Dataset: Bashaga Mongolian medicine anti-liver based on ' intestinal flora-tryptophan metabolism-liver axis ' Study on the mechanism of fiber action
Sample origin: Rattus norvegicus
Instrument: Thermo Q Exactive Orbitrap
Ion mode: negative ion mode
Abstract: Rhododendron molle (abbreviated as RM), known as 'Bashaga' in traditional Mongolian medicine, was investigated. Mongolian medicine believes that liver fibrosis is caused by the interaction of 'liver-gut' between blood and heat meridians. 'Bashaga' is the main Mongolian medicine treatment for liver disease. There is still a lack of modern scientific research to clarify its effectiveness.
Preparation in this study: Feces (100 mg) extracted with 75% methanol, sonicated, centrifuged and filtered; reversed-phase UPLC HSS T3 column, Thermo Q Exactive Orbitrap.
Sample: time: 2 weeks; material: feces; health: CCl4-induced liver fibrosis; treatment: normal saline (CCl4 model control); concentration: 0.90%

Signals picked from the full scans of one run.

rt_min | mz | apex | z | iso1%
8.49 | 361.2749 | 4.8e5 | 1 | 26
8.49 | 339.2539 | 4.4e5 | - | -
8.52 | 563.3434 | 6.8e5 | 1 | 32
8.56 | 436.0597 | 6.9e5 | - | -
8.56 | 426.0311 | 6.2e5 | - | -
8.63 | 146.9648 | 3.9e6 | - | -
8.67 | 265.1479 | 7.4e5 | 1 | 12
8.70 | 269.2122 | 6.3e6 | 1 | 17
8.74 | 480.3096 | 2.0e6 | 1 | 26
8.74 | 563.3433 | 7.8e5 | 1 | 34
8.81 | 299.2591 | 4.0e7 | 1 | 19
8.81 | 134.8935 | 9.2e6 | - | -
8.81 | 399.1841 | 8.5e6 | 1 | 26
8.81 | 136.8905 | 3.2e6 | - | -
8.81 | 367.2464 | 1.5e6 | 1 | 19
8.81 | 484.1619 | 1.4e6 | 1 | 27
8.81 | 460.1009 | 1.1e6 | 1 | 25
8.81 | 135.8936 | 1.0e6 | 1 | 6
8.81 | 424.1240 | 1.0e6 | 1 | 20
8.81 | 418.1586 | 7.3e5 | 1 | 29
8.81 | 132.8990 | 4.7e5 | - | -
8.81 | 435.2340 | 3.9e5 | - | -
8.85 | 604.1945 | 7.0e5 | 1 | 32
8.85 | 444.1817 | 5.8e5 | 1 | 23
8.85 | 297.1529 | 5.6e5 | 1 | 19
8.85 | 116.9197 | 4.3e5 | - | -
8.88 | 243.8991 | 3.4e6 | - | -
8.88 | 245.8946 | 1.2e6 | - | -
8.99 | 391.2855 | 1.9e6 | 1 | 26
8.99 | 363.2906 | 1.4e6 | 1 | 23
8.99 | 568.3618 | 9.9e5 | 1 | 29
9.13 | 295.2278 | 1.2e6 | 1 | 21
9.13 | 235.9257 | 8.0e5 | - | -
9.13 | 445.3323 | 5.9e5 | 1 | 34
9.13 | 231.9313 | 4.3e5 | - | -
9.13 | 116.9199 | 4.3e5 | - | -
9.17 | 477.3433 | 8.4e5 | 1 | 25
9.17 | 397.1687 | 6.3e5 | 1 | 23
9.20 | 134.8935 | 1.1e7 | - | -
9.20 | 136.8906 | 3.8e6 | - | -
9.20 | 557.2937 | 1.5e6 | 1 | 42
9.20 | 128.0090 | 1.1e6 | - | -
9.20 | 100.9323 | 1.0e6 | - | -
9.20 | 464.3144 | 8.8e5 | 1 | 27
9.20 | 216.8800 | 5.9e5 | - | -
9.20 | 132.8990 | 5.6e5 | - | -
9.20 | 135.9698 | 5.0e5 | - | -
9.20 | 433.3323 | 4.6e5 | 1 | 33
9.20 | 132.8667 | 4.3e5 | - | -
9.20 | 137.8907 | 4.0e5 | - | -
9.24 | 271.2279 | 1.9e6 | 1 | 15
9.24 | 582.2332 | 7.5e5 | 1 | 34
9.24 | 150.8885 | 5.1e5 | - | -
9.24 | 618.2100 | 4.9e5 | - | -
9.24 | 620.2068 | 4.5e5 | - | -
9.24 | 112.9843 | 4.2e5 | - | -
9.27 | 116.9199 | 5.5e5 | - | -
9.35 | 595.3848 | 8.8e5 | 1 | 36
9.42 | 435.3479 | 1.2e6 | - | -
9.48 | 389.3062 | 7.5e5 | 1 | 31
9.55 | 405.3009 | 4.6e6 | 1 | 25
9.55 | 297.2434 | 4.1e5 | - | -
9.59 | 453.1950 | 1.7e6 | 1 | 29
9.59 | 401.1425 | 1.1e6 | 1 | 29
9.59 | 478.1345 | 6.2e5 | - | -
9.59 | 547.3488 | 4.5e5 | 1 | 35
9.59 | 516.1079 | 4.1e5 | - | -
9.59 | 514.1112 | 4.0e5 | - | -
9.59 | 480.1313 | 3.9e5 | - | -
9.62 | 134.8935 | 1.3e7 | - | -
9.62 | 377.3061 | 5.9e5 | - | -
9.66 | 136.8905 | 4.1e6 | - | -
9.66 | 555.2780 | 1.6e6 | 1 | 49
9.66 | 498.3440 | 6.5e5 | 1 | 25
9.66 | 580.2175 | 4.7e5 | 1 | 37
9.69 | 146.9648 | 7.4e6 | - | -
9.69 | 545.3920 | 1.9e6 | 1 | 27
9.69 | 135.8936 | 1.4e6 | 1 | 6
9.69 | 132.8990 | 5.9e5 | - | -
9.69 | 518.3729 | 4.7e5 | 1 | 30
9.69 | 528.4017 | 4.3e5 | - | -
9.69 | 135.9698 | 3.9e5 | - | -
9.73 | 271.2279 | 6.0e6 | 1 | 18
9.73 | 377.1426 | 2.9e6 | 1 | 26
9.73 | 339.2152 | 4.7e5 | 1 | 17
9.73 | 462.1203 | 4.4e5 | - | -
9.73 | 406.1453 | 4.3e5 | - | -
9.77 | 439.2853 | 1.0e6 | 1 | 29
9.77 | 465.3123 | 4.6e5 | - | -
9.84 | 473.3271 | 5.3e5 | - | -
9.84 | 623.4160 | 4.2e5 | 1 | 38
9.87 | 327.1269 | 7.6e5 | 1 | 13
9.95 | 441.3010 | 1.3e6 | 1 | 31
10.05 | 297.2434 | 1.2e6 | 1 | 20
10.08 | 427.1580 | 1.4e6 | 1 | 30
10.12 | 117.9274 | 1.3e6 | - | -
10.15 | 391.3219 | 4.9e6 | 1 | 26
10.15 | 353.1426 | 1.2e6 | 1 | 21
10.15 | 433.3323 | 6.4e5 | 1 | 27
10.15 | 216.8532 | 5.5e5 | - | -
